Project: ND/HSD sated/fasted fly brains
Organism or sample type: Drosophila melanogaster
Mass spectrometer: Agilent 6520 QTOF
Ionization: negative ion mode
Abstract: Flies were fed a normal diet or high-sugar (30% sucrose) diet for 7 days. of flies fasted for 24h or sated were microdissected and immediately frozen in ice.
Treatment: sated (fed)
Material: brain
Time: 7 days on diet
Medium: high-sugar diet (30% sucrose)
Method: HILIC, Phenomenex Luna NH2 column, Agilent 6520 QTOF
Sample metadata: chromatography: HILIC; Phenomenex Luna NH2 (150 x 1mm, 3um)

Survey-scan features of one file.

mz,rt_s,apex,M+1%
354.952,1630,8.0e2,-
332.897,1631,8.2e2,-
439.875,1632,2.9e3,-
315.024,1632,2.6e3,34
356.995,1632,9.7e2,-
400.862,1632,8.8e2,-
416.270,1633,1.2e3,-
276.881,1633,1.1e3,-
416.871,1634,2.0e3,-
150.939,1634,1.2e3,-
259.921,1635,2.6e3,-
413.864,1635,2.3e3,-
501.838,1635,1.7e3,-
314.892,1635,1.3e3,-
252.919,1635,9.8e2,-
595.805,1635,8.9e2,-
759.763,1635,8.0e2,-
320.889,1636,8.2e2,-
196.908,1637,1.9e3,-
176.934,1637,1.8e3,-
371.868,1637,1.8e3,-
431.833,1637,8.9e2,-
442.870,1638,1.8e3,-
275.881,1638,1.1e3,-
272.881,1638,1.0e3,-
1034.991,1638,8.5e2,-
318.888,1639,3.2e3,-
415.874,1639,2.5e3,-
235.181,1639,2.3e3,-
150.936,1639,1.8e3,-
186.974,1639,1.6e3,-
168.964,1639,1.2e3,-
380.972,1639,9.1e2,-
138.937,1640,1.9e3,-
560.809,1640,1.1e3,-
914.387,1640,8.7e2,89
925.062,1641,1.9e3,-
317.893,1641,1.1e3,-
285.102,1641,8.6e2,-
174.058,1642,1.2e3,-
